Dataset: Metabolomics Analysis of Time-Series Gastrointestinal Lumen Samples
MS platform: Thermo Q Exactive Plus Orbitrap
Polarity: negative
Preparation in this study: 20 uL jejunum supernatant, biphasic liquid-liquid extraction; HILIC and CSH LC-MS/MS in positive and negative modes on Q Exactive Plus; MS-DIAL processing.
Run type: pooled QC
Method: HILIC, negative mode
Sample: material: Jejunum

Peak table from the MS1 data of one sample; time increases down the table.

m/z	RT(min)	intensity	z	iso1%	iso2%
506.1531	8.68	4.1e5	1	23	-
306.0820	8.68	1.8e5	1	11	-
232.0249	8.68	1.6e5	-	-	-
150.0907	8.69	2.7e5	-	-	-
265.0933	8.69	1.8e5	1	16	-
587.1580	8.69	1.4e5	1	21	-
350.9711	8.69	9.1e4	-	-	-
172.0874	8.69	8.9e4	-	-	-
147.0283	8.70	4.2e5	-	-	-
229.0818	8.70	2.5e5	1	11	-
370.0870	8.70	1.0e5	-	-	-
89.0228	8.71	3.2e5	-	-	-
128.0336	8.71	2.6e5	-	-	-
346.1608	8.71	1.6e5	1	16	-
149.0853	8.71	5.7e5	-	-	-
112.9840	8.71	3.9e5	-	-	-
332.1452	8.71	2.2e5	1	16	-
353.0721	8.71	1.4e5	1	14	-
292.0714	8.71	9.8e4	-	-	-
402.1633	8.72	7.1e5	1	15	3
374.1555	8.72	9.5e4	-	-	-
147.0282	8.72	4.8e5	-	-	-
313.1119	8.73	6.6e5	1	9	-
193.0340	8.73	5.8e5	1	6	-
128.0337	8.73	4.8e5	1	5	-
543.2768	8.73	3.3e5	1	27	-
181.0703	8.73	2.7e5	-	-	-
407.1947	8.73	2.7e5	1	15	-
100.9320	8.73	2.6e5	-	-	-
291.1300	8.73	2.4e5	-	-	-
131.0748	8.73	2.2e5	-	-	-
237.0605	8.73	2.2e5	-	-	-
146.0575	8.73	2.0e5	-	-	-
171.0760	8.73	1.7e5	-	-	-
245.0327	8.73	1.4e5	-	-	-
264.1079	8.73	1.4e5	1	9	-
361.1717	8.73	1.3e5	-	-	-
132.0810	8.73	1.1e5	-	-	-
109.0391	8.73	1.0e5	-	-	-
135.0475	8.73	8.8e4	-	-	-
318.1431	8.74	4.5e5	1	13	-
543.2028	8.74	2.4e5	1	18	-
331.9942	8.74	2.1e5	1	16	-
296.1612	8.74	1.5e5	1	17	-
318.1297	8.74	1.3e5	-	-	-
61.9868	8.74	9.7e4	-	-	-
367.1021	8.74	8.9e4	-	-	-
572.2668	8.74	9.2e4	-	-	-
213.0480	8.75	3.9e5	-	-	-
260.1242	8.75	3.4e5	1	9	-
285.9888	8.75	2.4e5	1	15	-
75.0072	8.75	1.4e5	-	-	-
203.0192	8.75	1.0e5	-	-	-
112.9840	8.76	4.3e5	-	-	-
357.1768	8.76	2.4e5	1	15	-
218.0794	8.76	1.5e5	-	-	-
395.1557	8.76	9.8e4	-	-	-
107.0520	8.76	8.7e4	-	-	-
294.1086	8.77	3.3e5	1	14	-
437.1663	8.77	2.0e5	1	22	-
403.1819	8.77	1.1e5	1	24	-
444.2085	8.77	1.1e5	-	-	-
317.1455	8.77	1.6e5	-	-	-
349.0894	8.77	8.7e4	-	-	-
116.9269	8.78	2.6e5	-	-	-
272.0855	8.78	2.4e5	1	9	-
243.0975	8.78	2.3e5	1	10	-
101.0228	8.78	1.7e5	-	-	-
147.0283	8.79	5.2e5	1	7	-
228.0978	8.79	3.1e5	1	11	-
275.1044	8.79	1.5e5	-	-	-
61.9868	8.79	1.2e5	-	-	-
323.0608	8.80	4.1e5	1	14	3
74.0231	8.80	3.0e5	-	-	-
237.0605	8.80	2.8e5	1	9	-
163.0596	8.80	2.8e5	-	-	-
75.0294	8.80	2.8e5	-	-	-
302.1347	8.80	1.9e5	-	-	-
330.1296	8.80	1.8e5	-	-	-
149.0440	8.80	1.7e5	-	-	-
234.0775	8.80	5.5e5	1	9	20
304.1503	8.80	5.3e5	1	11	-
244.9622	8.80	4.6e5	-	-	-
247.9811	8.80	4.4e5	-	-	-
418.1930	8.80	3.2e5	1	16	-
231.0587	8.80	3.0e5	1	9	-
237.0964	8.80	2.5e5	-	-	-
106.0462	8.80	2.0e5	-	-	-
531.2027	8.81	5.2e5	1	25	-
448.1668	8.81	2.0e5	-	-	-
451.1861	8.81	1.7e5	1	16	-
254.9806	8.81	1.6e5	-	-	-
533.2192	8.81	8.7e4	-	-	-
379.0813	8.82	6.6e5	-	-	-
379.1000	8.82	6.5e5	1	14	30
161.0440	8.82	5.1e5	-	-	-
378.0877	8.82	3.0e5	-	-	-
389.1292	8.82	1.8e5	1	16	-
332.1452	8.82	1.2e5	1	15	-
89.0228	8.83	3.8e5	1	4	-
